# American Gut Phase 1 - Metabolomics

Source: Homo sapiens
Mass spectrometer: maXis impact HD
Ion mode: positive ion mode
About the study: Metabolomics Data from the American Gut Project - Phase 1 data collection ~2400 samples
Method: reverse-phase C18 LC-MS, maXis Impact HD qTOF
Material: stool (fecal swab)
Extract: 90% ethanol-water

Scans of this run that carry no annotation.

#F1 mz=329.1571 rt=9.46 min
{"peaks": [[154.0780,8],[171.1085,8],[236.1694,9],[282.9053,6],[283.1554,13],[289.1463,8],[327.1982,8],[327.2333,6],[327.3838,9],[329.1534,100]]}

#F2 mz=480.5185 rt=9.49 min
{"peaks": [[98.9831,30],[140.0722,3],[187.0336,3],[228.2381,4],[256.2557,4],[311.1293,13],[442.3470,4],[465.3906,3],[478.4230,4],[480.5148,100]]}

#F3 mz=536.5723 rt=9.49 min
{"peaks": [[101.0745,9],[140.9740,7],[202.1117,7],[281.2821,7],[282.2787,50],[283.2599,10],[299.3012,10],[363.7902,6],[479.3256,12],[536.5739,100]]}

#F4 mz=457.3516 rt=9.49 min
{"peaks": [[118.9942,86],[121.0997,67],[152.0703,72],[187.0336,67],[201.1806,75],[289.0540,78],[290.8289,64],[291.0426,72],[322.3412,67],[455.1836,100]]}

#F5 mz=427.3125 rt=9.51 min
{"peaks": [[115.0483,82],[122.1050,94],[151.0565,94],[166.1048,82],[173.0927,79],[201.1320,100],[233.1587,97],[273.0407,76],[370.2253,88],[425.2802,79]]}

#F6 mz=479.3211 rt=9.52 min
{"peaks": [[98.9832,38],[124.9366,5],[193.8906,4],[229.2353,3],[267.1691,7],[268.1790,5],[311.1229,5],[339.6649,4],[435.3500,4],[479.3222,100]]}

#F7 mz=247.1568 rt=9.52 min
{"peaks": [[124.0859,100],[148.0895,4],[163.7997,5],[165.1124,7]]}

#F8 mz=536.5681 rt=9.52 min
{"peaks": [[219.9043,9],[256.2602,11],[264.2696,13],[282.2776,33],[283.2809,8],[284.2971,21],[285.3054,8],[371.1756,12],[479.3257,20],[536.5758,100]]}

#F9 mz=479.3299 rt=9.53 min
{"peaks": [[87.0435,4],[98.9830,99],[267.1729,10],[297.0895,5],[299.3144,4],[435.3559,12],[436.3613,12],[479.3233,100]]}

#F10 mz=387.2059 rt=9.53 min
{"peaks": [[97.1033,17],[107.0787,11],[169.1492,13],[175.0963,14],[274.0043,11],[299.0536,13],[331.2248,11],[339.2412,11],[385.2539,100],[385.3032,11]]}

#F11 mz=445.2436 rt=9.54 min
{"peaks": [[82.9429,7],[161.0874,10],[166.0962,7],[202.2341,5],[266.9967,6],[399.2400,20],[442.2164,6],[443.2738,12],[443.3293,62],[445.2378,100]]}

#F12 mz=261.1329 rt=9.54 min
{"peaks": [[115.0566,5],[146.0532,5],[165.0895,5],[259.1420,7],[259.2685,7],[261.1300,100]]}

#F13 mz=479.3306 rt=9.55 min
{"peaks": [[82.9443,7],[98.9828,100],[124.9365,11],[267.1710,13],[299.1214,5],[311.1398,11],[409.1971,7],[431.3503,11],[435.3570,14],[442.3162,6]]}

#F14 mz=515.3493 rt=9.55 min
{"peaks": [[165.0910,6],[176.9582,6],[176.9745,6],[256.2674,6],[283.2555,12],[469.3242,7],[512.5109,17],[513.3539,7],[513.5100,10],[515.3570,100]]}

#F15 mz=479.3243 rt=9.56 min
{"peaks": [[98.9832,45],[117.0077,3],[124.9381,5],[175.1304,3],[267.1695,9],[311.1336,6],[435.3582,10],[436.3658,4],[477.2683,3],[479.3258,100]]}

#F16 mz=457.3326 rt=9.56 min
{"peaks": [[107.9664,51],[120.9656,66],[162.8988,54],[218.9153,51],[289.1511,68],[411.2781,100],[412.2772,85],[417.0176,90],[454.3413,71],[455.3325,95]]}

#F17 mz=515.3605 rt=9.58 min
{"peaks": [[87.0426,34],[112.1183,32],[256.2682,54],[345.1537,37],[431.3566,35],[505.3270,46],[512.3912,51],[512.4933,100],[513.1904,38],[513.5020,40]]}

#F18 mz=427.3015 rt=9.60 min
{"peaks": [[139.0821,5],[151.0789,6],[151.1450,6],[190.9748,5],[242.0793,8],[250.9159,8],[322.3119,5],[380.3016,6],[425.2563,6],[427.3007,100]]}

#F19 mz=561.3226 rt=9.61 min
{"peaks": [[124.0840,23],[165.0905,17],[282.2784,13],[310.3130,31],[479.3263,10],[515.3237,13],[516.3283,13],[559.3820,100],[559.5240,30],[561.3214,91]]}

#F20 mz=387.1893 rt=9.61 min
{"peaks": [[82.9423,8],[118.0844,14],[287.1459,9],[329.1485,9],[339.3395,15],[341.1938,52],[385.1573,14],[385.2560,100],[385.2949,47]]}

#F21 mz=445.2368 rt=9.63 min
{"peaks": [[90.9719,6],[167.0707,7],[179.0756,6],[276.9538,6],[322.2991,8],[354.2351,7],[399.2348,8],[442.6711,7],[443.3374,43],[445.2375,100]]}

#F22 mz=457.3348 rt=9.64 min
{"peaks": [[90.9773,3],[107.9632,3],[157.1023,3],[184.0850,3],[411.2653,5],[437.3643,4],[454.3292,5],[455.2980,4],[455.3372,5],[457.3412,100]]}

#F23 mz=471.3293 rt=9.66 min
{"peaks": [[87.0504,4],[234.9731,3],[304.8390,5],[363.1588,4],[428.9963,4],[468.2549,4],[468.4215,3],[469.2090,5],[469.2557,3],[471.3279,100]]}

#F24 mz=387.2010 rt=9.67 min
{"peaks": [[80.9490,4],[96.9202,7],[163.0685,4],[164.8646,5],[179.1438,5],[341.1967,23],[368.2589,4],[385.2493,29],[385.2873,8],[387.1967,100]]}

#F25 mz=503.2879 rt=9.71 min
{"peaks": [[87.0550,6],[117.0888,5],[177.1688,7],[399.2313,5],[457.2736,13],[458.2900,12],[498.3758,7],[501.3134,6],[501.3492,13],[503.2809,100]]}

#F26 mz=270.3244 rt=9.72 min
{"peaks": [[80.9421,40],[85.1000,100],[97.0637,47],[99.1119,47],[132.0414,36],[149.0824,31],[213.1093,72]]}

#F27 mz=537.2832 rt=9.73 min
{"peaks": [[228.2314,16],[237.1678,17],[282.2762,72],[284.2939,42],[366.9129,16],[367.8441,16],[479.3264,100],[480.3324,21],[491.2615,18],[537.2853,22]]}

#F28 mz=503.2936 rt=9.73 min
{"peaks": [[87.0433,71],[155.1028,69],[241.1072,76],[360.2115,62],[399.2329,100],[416.2328,51],[437.1906,64],[457.2792,78],[458.2823,96],[476.4001,53]]}

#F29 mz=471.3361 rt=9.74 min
{"peaks": [[80.9479,55],[166.0905,100],[173.1232,62],[184.9822,79],[219.0784,72],[340.1807,72],[402.0310,55],[409.0946,66],[468.5354,94],[469.3478,64]]}

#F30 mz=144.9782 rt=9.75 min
{"peaks": [[87.0437,6],[121.9651,100],[131.9608,38]]}

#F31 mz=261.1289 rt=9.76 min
{"peaks": [[90.9713,6],[124.0870,9],[131.0489,7],[175.0628,7],[261.1275,100]]}

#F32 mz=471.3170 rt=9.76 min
{"peaks": [[115.0770,60],[287.1037,83],[423.3385,77],[424.3168,55],[428.9868,66],[468.2979,62],[468.5533,83],[469.2053,62],[469.2694,70],[469.3320,100]]}

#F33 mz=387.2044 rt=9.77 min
{"peaks": [[90.9778,3],[162.9966,3],[265.2112,3],[283.1517,4],[304.9702,3],[340.3635,3],[341.1909,3],[385.1754,4],[385.2519,23],[387.1989,100]]}

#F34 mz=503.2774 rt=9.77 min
{"peaks": [[205.0129,8],[218.0175,14],[286.8143,9],[415.2070,9],[464.9850,8],[500.3716,10],[500.5353,10],[501.3419,23],[501.4801,8],[503.2818,100]]}

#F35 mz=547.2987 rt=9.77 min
{"peaks": [[165.0915,10],[200.1287,10],[364.3089,10],[479.3232,100],[485.3202,13],[544.3752,10],[544.4323,36],[545.3751,28],[545.4376,22],[547.3043,15]]}

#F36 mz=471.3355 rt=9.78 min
{"peaks": [[141.1647,11],[222.9839,9],[225.0742,6],[283.1719,6],[284.1802,6],[413.3167,7],[457.2234,7],[469.3234,6],[469.4036,6],[471.3292,100]]}

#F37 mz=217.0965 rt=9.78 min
{"peaks": [[80.9453,100],[142.0841,39],[151.9400,36]]}

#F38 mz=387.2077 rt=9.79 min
{"peaks": [[150.8981,9],[190.9054,7],[207.0291,9],[235.1078,9],[315.9819,12],[341.1922,21],[371.2187,13],[384.7119,12],[385.2557,100],[385.3462,9]]}

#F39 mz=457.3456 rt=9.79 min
{"peaks": [[153.0883,6],[289.1658,10],[297.1415,5],[319.0493,5],[339.1796,6],[357.7155,5],[381.2765,6],[455.2018,5],[455.3371,5],[457.3419,100]]}

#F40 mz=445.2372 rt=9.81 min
{"peaks": [[127.1109,7],[252.8707,4],[278.8323,4],[295.1570,5],[317.2882,5],[361.1541,5],[399.2359,16],[443.2558,8],[443.3018,15],[445.2416,100]]}

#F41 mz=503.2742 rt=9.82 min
{"peaks": [[89.0600,7],[121.0691,8],[241.1069,7],[387.1978,6],[429.2858,6],[445.4147,6],[457.2785,22],[501.3307,8],[501.3791,17],[503.2802,100]]}

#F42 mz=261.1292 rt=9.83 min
{"peaks": [[90.9746,15],[218.1931,6],[229.1313,6],[261.1314,100]]}

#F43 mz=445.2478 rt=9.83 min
{"peaks": [[139.0378,18],[234.1707,18],[267.1090,18],[376.8722,17],[399.2223,37],[399.2542,28],[400.2408,23],[443.2468,17],[443.3008,74],[443.3372,100]]}

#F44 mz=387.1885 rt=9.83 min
{"peaks": [[89.0599,13],[207.0364,13],[246.9454,20],[283.1541,12],[302.0752,11],[302.2055,17],[318.9695,19],[341.1931,38],[342.1934,15],[385.2620,100]]}

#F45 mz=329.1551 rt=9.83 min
{"peaks": [[128.0827,7],[162.0472,4],[177.1110,5],[225.1698,6],[253.0439,4],[283.1612,6],[310.3059,6],[327.2689,5],[327.3776,8],[329.1543,100]]}

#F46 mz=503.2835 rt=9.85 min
{"peaks": [[89.0613,6],[106.9679,6],[284.1137,6],[321.1295,6],[438.9590,8],[457.2679,10],[457.8525,6],[501.3356,9],[501.3699,6],[503.2826,100]]}

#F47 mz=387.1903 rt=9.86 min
{"peaks": [[80.9460,23],[183.9442,14],[225.1112,14],[284.8041,12],[341.1837,56],[346.1797,9],[355.2814,9],[385.1971,22],[385.2270,19],[385.2550,100]]}

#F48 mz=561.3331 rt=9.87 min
{"peaks": [[226.9503,8],[282.2816,10],[310.3127,8],[457.2784,9],[515.3167,14],[558.4399,11],[559.1318,7],[559.3803,100],[559.5161,60],[559.5585,10]]}

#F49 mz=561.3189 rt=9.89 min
{"peaks": [[124.0849,6],[158.9616,5],[281.3039,4],[282.2773,11],[515.3257,14],[558.4543,5],[559.3238,7],[559.3803,97],[559.5251,16],[561.3269,100]]}

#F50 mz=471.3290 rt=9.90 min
{"peaks": [[231.1355,3],[345.2404,4],[401.0059,4],[441.3403,4],[453.4807,5],[467.9140,6],[468.2428,4],[469.2819,3],[469.3463,5],[471.3283,100]]}

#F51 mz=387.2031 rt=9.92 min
{"peaks": [[82.9443,8],[134.9999,6],[250.9569,8],[283.1543,7],[341.1972,17],[371.2142,7],[385.1960,7],[385.2606,44],[385.3060,16],[387.1979,100]]}

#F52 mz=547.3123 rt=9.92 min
{"peaks": [[126.0992,8],[311.1416,9],[339.0972,7],[380.2324,8],[479.3225,100],[480.3236,15],[495.9238,8],[544.4352,9],[545.3694,10],[545.4364,11]]}

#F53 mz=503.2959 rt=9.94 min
{"peaks": [[124.0862,46],[133.0979,40],[305.0849,45],[416.0208,48],[437.1898,75],[457.2739,94],[458.2797,51],[463.3181,62],[501.3650,100],[501.5233,68]]}

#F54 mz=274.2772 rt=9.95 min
{"peaks": [[80.9451,5],[107.9676,18],[150.0583,11],[256.2724,8],[274.2764,100]]}

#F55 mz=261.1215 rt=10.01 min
{"peaks": [[82.9445,39],[96.9206,71],[122.0596,54],[259.1095,100]]}

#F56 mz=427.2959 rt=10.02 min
{"peaks": [[190.8815,4],[238.1044,4],[251.1207,4],[309.1693,5],[373.1126,4],[386.9912,4],[424.4455,5],[425.2564,7],[425.4449,4],[427.3005,100]]}

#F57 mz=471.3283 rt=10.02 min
{"peaks": [[217.7456,5],[275.1569,6],[337.2457,6],[353.1646,6],[354.9785,7],[395.3473,6],[438.9670,5],[468.2461,8],[469.3496,6],[471.3291,100]]}

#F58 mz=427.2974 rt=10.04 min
{"peaks": [[98.9810,67],[144.0667,65],[209.0242,77],[222.9840,100],[249.1382,67],[256.9703,77],[285.1461,79],[425.0363,70],[425.2926,79],[425.3763,84]]}

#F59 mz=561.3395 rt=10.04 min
{"peaks": [[264.2655,6],[327.3394,6],[331.8437,6],[458.2861,6],[515.3195,14],[558.4063,9],[558.4710,7],[559.3779,100],[559.4434,8],[559.5129,31]]}

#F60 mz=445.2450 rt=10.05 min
{"peaks": [[80.9463,6],[165.1362,6],[195.1178,5],[281.9999,6],[399.1351,5],[399.2483,12],[400.2457,8],[443.2960,14],[443.3318,51],[445.2414,100]]}

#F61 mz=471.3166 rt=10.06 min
{"peaks": [[133.0828,41],[148.9444,44],[154.0815,41],[192.1237,44],[259.2135,45],[337.1094,44],[388.2887,52],[391.0142,44],[400.9972,52],[469.3123,100]]}

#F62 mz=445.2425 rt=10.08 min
{"peaks": [[90.0851,6],[155.0347,6],[341.1899,9],[399.2384,10],[400.2311,9],[443.0133,7],[443.3036,19],[443.3906,5],[443.4358,7],[445.2378,100]]}

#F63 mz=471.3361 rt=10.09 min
{"peaks": [[98.9827,67],[133.0870,56],[305.1501,69],[336.8040,39],[412.0093,48],[468.5506,100],[468.7770,54],[469.2316,74],[469.3134,70],[469.3640,44]]}

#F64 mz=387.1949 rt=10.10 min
{"peaks": [[147.0018,2],[251.1232,3],[316.9764,4],[341.1649,2],[341.1977,12],[381.9906,3],[385.2521,10],[385.2877,8],[385.3366,3],[387.1997,100]]}

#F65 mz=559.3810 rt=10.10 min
{"peaks": [[87.0436,21],[90.9808,7],[422.9095,7],[457.2766,9],[479.3224,14],[516.3214,8],[557.3431,7],[557.3932,15],[557.5886,8],[559.3824,100]]}

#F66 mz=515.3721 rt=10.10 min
{"peaks": [[158.2031,39],[256.2591,51],[411.2798,85],[424.7906,39],[459.9974,46],[469.3009,44],[470.3537,58],[512.5100,100],[513.3389,68],[513.3669,66]]}

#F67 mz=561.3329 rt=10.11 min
{"peaks": [[124.0843,7],[310.3099,10],[457.2753,7],[515.3214,11],[517.3278,8],[558.4462,11],[559.3810,89],[559.4459,11],[559.5210,35],[561.3263,100]]}

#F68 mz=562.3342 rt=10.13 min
{"peaks": [[261.0339,12],[282.2816,21],[497.8604,12],[515.3098,15],[515.3309,16],[559.3802,100],[559.5190,73],[560.3238,22],[560.3834,67],[560.5054,35]]}

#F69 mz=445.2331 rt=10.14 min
{"peaks": [[89.0402,26],[158.9615,25],[195.0009,20],[224.8653,27],[238.9568,22],[287.9214,22],[399.2089,34],[399.2542,65],[443.2879,73],[443.3311,100]]}

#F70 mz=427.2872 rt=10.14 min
{"peaks": [[80.9467,76],[90.9752,88],[208.9131,58],[286.0014,55],[291.0005,67],[291.0685,67],[356.9560,58],[384.2484,58],[425.3029,97],[425.4902,100]]}

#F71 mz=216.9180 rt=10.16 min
{"peaks": [[80.9479,100],[90.9500,11],[137.0919,24]]}

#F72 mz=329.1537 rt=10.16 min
{"peaks": [[124.0853,5],[128.9623,5],[175.9175,6],[187.2259,6],[244.8669,9],[281.9713,6],[283.1469,7],[327.0169,6],[327.3695,8],[329.1550,100]]}

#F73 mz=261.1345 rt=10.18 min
{"peaks": [[217.0368,66],[235.0885,60],[259.1060,100]]}

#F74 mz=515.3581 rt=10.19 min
{"peaks": [[87.0410,91],[115.9716,64],[133.0836,67],[226.0860,98],[269.8140,73],[361.2537,64],[371.2354,67],[444.9696,100],[471.2648,67],[498.1449,78]]}

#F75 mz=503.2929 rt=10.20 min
{"peaks": [[204.9063,36],[227.0875,38],[301.1038,40],[417.4143,38],[457.2772,51],[469.5488,54],[484.2348,46],[500.4592,43],[501.3160,64],[501.3663,100]]}

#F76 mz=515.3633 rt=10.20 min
{"peaks": [[82.9485,56],[283.1777,60],[350.9163,58],[378.2964,60],[402.9281,68],[468.3782,60],[469.3600,62],[512.5099,100],[513.3286,64],[513.3799,80]]}

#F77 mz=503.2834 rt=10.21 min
{"peaks": [[230.9868,10],[292.9924,7],[293.0441,8],[438.1976,7],[457.2705,13],[458.3730,6],[463.0014,8],[501.2982,7],[501.3665,18],[503.2812,100]]}

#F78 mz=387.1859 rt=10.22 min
{"peaks": [[89.0534,13],[205.1830,14],[225.1112,13],[319.0036,11],[340.8215,12],[341.1959,40],[367.3024,15],[385.1407,10],[385.1817,14],[385.2542,100]]}

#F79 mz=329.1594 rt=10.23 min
{"peaks": [[80.9491,6],[90.9753,20],[153.0921,5],[158.9625,16],[162.9043,6],[262.1020,7],[268.3045,7],[283.1606,9],[327.3788,11],[329.1567,100]]}

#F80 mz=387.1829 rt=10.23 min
{"peaks": [[218.9180,28],[275.2745,16],[301.1236,22],[321.1470,18],[341.1889,88],[342.1821,32],[371.2294,43],[385.2577,100],[385.2910,36],[385.3589,17]]}

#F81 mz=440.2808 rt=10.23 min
{"peaks": [[87.0424,7],[204.9860,7],[236.9832,11],[237.1853,7],[269.0047,7],[273.1322,9],[380.1297,10],[436.5155,8],[438.2380,12],[438.5005,100]]}

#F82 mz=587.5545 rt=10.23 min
{"peaks": [[273.1848,8],[282.8203,6],[302.2383,8],[343.3173,6],[473.3947,13],[479.5506,7],[543.3594,10],[584.2729,7],[584.4619,6],[587.5492,100]]}

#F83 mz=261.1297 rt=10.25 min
{"peaks": [[90.9760,12],[217.0605,6],[261.1288,100]]}

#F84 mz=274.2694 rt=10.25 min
{"peaks": [[80.9488,100],[88.0718,42],[106.0860,47],[190.9789,44],[218.9198,47],[228.2297,36]]}

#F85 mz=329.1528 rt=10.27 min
{"peaks": [[133.9818,76],[158.9602,76],[170.1150,92],[207.1234,87],[233.0771,74],[269.0758,92],[271.9766,63],[283.1537,100],[291.1532,76],[327.1753,66]]}

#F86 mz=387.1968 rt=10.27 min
{"peaks": [[80.9477,17],[116.9697,4],[133.9798,5],[162.0995,4],[168.0809,5],[255.0793,3],[255.2111,4],[341.1922,23],[385.2545,39],[387.1982,100]]}

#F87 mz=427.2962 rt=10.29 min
{"peaks": [[90.9768,8],[172.9765,8],[183.0635,8],[190.9708,7],[200.9495,8],[271.2038,7],[315.1622,8],[371.1682,9],[388.9943,8],[427.2975,100]]}

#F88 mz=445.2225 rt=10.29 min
{"peaks": [[206.8670,24],[239.1652,24],[379.0003,33],[399.1943,22],[399.2361,73],[400.2385,32],[401.9722,25],[443.2985,100],[443.3454,72]]}

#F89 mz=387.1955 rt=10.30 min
{"peaks": [[178.0757,4],[216.9238,6],[226.9432,3],[283.1567,4],[304.9746,3],[316.9549,4],[329.1577,3],[346.9985,3],[385.2527,23],[387.1983,100]]}

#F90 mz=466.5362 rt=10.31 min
{"peaks": [[133.0912,9],[134.9888,8],[162.9999,12],[183.1999,8],[267.1182,13],[336.0547,12],[345.0989,9],[404.9849,12],[464.3017,10],[466.5351,100]]}

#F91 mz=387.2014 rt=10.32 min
{"peaks": [[133.0833,2],[169.1039,3],[218.9227,2],[304.9942,3],[318.9990,5],[341.1963,6],[384.9973,3],[385.2560,36],[385.2901,16],[387.1982,100]]}

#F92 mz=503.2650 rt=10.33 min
{"peaks": [[80.9481,27],[175.9499,28],[334.9525,26],[411.2093,35],[432.9349,30],[457.2741,100],[458.2791,58],[500.5210,33],[501.2717,28],[501.3422,40]]}

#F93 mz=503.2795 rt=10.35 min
{"peaks": [[177.0818,6],[305.0770,5],[313.1240,5],[415.2356,8],[437.1889,5],[457.2625,9],[457.2912,8],[462.9885,5],[501.3965,5],[503.2844,100]]}

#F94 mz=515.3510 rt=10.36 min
{"peaks": [[184.9787,4],[226.9520,4],[256.2654,6],[333.0207,7],[347.9106,4],[479.7084,5],[512.5174,5],[513.3341,5],[513.5165,5],[515.3514,100]]}

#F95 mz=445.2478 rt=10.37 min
{"peaks": [[124.0840,4],[158.9604,4],[189.1282,4],[283.1512,4],[399.2370,16],[400.2320,5],[437.9841,6],[443.2858,6],[443.3382,12],[445.2414,100]]}

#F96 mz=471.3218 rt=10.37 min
{"peaks": [[135.1142,69],[266.9790,83],[273.1422,72],[283.8523,94],[303.1721,100],[331.1664,92],[400.9951,97],[427.2521,75],[469.2282,86],[469.2726,72]]}

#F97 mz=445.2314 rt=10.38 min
{"peaks": [[97.0611,26],[158.9692,35],[207.0231,22],[217.1032,22],[275.1160,31],[357.2003,26],[379.0283,36],[399.2334,48],[443.2959,100],[443.3335,83]]}

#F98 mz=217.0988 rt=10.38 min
{"peaks": [[80.9467,15],[90.9761,27],[148.9860,10],[156.9978,10],[160.0465,7],[181.1537,8],[217.1012,100]]}

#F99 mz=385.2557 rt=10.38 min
{"peaks": [[90.9762,19],[129.0528,17],[134.9867,13],[181.1573,17],[184.8820,13],[338.3559,15],[339.3412,20],[340.8122,14],[383.2807,100],[385.2567,99]]}

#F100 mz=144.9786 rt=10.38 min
{"peaks": [[121.9653,100],[131.9597,37],[144.9814,37]]}

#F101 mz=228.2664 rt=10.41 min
{"peaks": [[90.9763,100],[145.9506,6],[146.9545,8],[158.9608,17],[161.0195,8],[162.9937,9],[163.9613,5]]}

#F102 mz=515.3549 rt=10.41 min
{"peaks": [[89.0581,5],[126.0534,5],[271.1256,7],[324.9800,6],[379.9956,5],[457.3447,7],[467.8406,8],[479.3234,5],[512.5015,5],[515.3551,100]]}

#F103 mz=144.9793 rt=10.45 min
{"peaks": [[121.9652,100],[131.9608,41],[144.9806,42]]}

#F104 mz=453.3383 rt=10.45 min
{"peaks": [[98.9832,25],[135.0046,7],[157.1269,10],[187.0323,26],[247.0523,7],[338.1362,7],[393.0411,9],[411.2735,8],[450.3383,7],[453.3322,100]]}

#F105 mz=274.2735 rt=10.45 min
{"peaks": [[90.9788,8],[106.0830,8],[118.9698,6],[216.9166,8],[256.2732,31],[274.2704,100]]}

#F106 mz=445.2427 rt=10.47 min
{"peaks": [[173.0430,3],[181.0538,3],[277.9547,3],[379.0111,3],[399.2463,5],[443.2641,6],[443.3028,12],[443.3332,17],[443.3836,3],[445.2388,100]]}

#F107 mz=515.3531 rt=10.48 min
{"peaks": [[182.1896,5],[247.2349,5],[257.0732,7],[444.9697,5],[501.2981,5],[512.5038,8],[512.5767,5],[513.3929,7],[513.5198,9],[515.3537,100]]}

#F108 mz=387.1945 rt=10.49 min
{"peaks": [[218.9148,3],[259.9535,5],[267.2882,4],[341.1889,13],[342.2047,4],[342.9363,4],[368.0100,5],[385.1584,6],[385.2553,37],[387.2001,100]]}

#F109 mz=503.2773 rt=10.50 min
{"peaks": [[175.1293,6],[204.9741,6],[400.2498,6],[456.9924,6],[457.2731,8],[458.2735,6],[466.8425,6],[501.3487,16],[501.5050,6],[503.2800,100]]}

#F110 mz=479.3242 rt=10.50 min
{"peaks": [[147.0030,4],[228.2206,5],[239.0517,4],[311.1331,15],[388.2933,5],[411.1816,4],[415.0198,3],[425.7663,4],[432.7718,5],[479.3211,100]]}

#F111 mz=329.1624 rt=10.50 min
{"peaks": [[88.0751,7],[90.9765,10],[165.1036,5],[168.9821,5],[207.1248,5],[261.1292,6],[283.1569,12],[310.3086,9],[311.2032,5],[329.1577,100]]}
